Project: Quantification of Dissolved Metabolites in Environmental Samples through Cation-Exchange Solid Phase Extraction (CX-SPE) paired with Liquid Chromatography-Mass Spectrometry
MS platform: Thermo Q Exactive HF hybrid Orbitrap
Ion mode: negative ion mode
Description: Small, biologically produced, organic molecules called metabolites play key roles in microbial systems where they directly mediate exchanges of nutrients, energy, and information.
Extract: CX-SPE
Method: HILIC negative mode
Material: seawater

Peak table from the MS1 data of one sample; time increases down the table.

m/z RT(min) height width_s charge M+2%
300.867 15.01 1.0e5 35 - -
139.039 15.01 6.2e4 9 - -
138.984 15.01 6.0e4 24 - -
224.094 15.01 4.5e4 10 - -
122.024 15.01 3.9e4 36 - -
219.089 15.01 3.8e4 8 - -
121.059 15.01 3.7e4 19 - -
544.738 15.03 4.3e4 6 - -
125.899 15.06 7.1e4 33 - -
114.935 15.08 1.1e5 32 - -
406.831 15.09 4.2e4 23 - -
264.900 15.11 1.6e5 74 - -
93.045 15.11 3.7e4 51 - -
235.954 15.13 5.4e4 43 - -
212.131 15.13 5.3e4 22 - -
61.017 15.16 1.2e5 8 - -
210.932 15.16 6.7e4 40 - -
224.094 15.16 4.8e4 11 - -
286.913 15.16 4.6e4 42 - -
208.935 15.18 1.4e5 42 - -
370.864 15.18 6.6e4 61 - -
215.057 15.18 3.9e4 17 - -
141.001 15.19 1.2e5 77 - -
155.946 15.19 7.4e4 64 - -
134.865 15.24 6.9e4 18 - -
127.014 15.24 4.3e4 8 - -
123.030 15.24 3.8e4 12 - -
170.047 15.26 4.3e4 26 - -
212.132 15.28 5.9e4 55 - -
173.957 15.29 1.3e5 71 - -
330.872 15.31 1.0e5 50 - -
162.030 15.33 6.0e4 10 - -
416.843 15.33 3.9e4 7 - -
232.925 15.34 1.4e5 57 - -
240.089 15.36 4.2e4 63 - -
158.055 15.36 3.9e4 69 - -
131.061 15.36 3.8e4 12 - -
215.010 15.41 4.6e4 111 - -
61.002 15.42 1.9e5 10 - -
174.954 15.42 9.4e4 84 - -
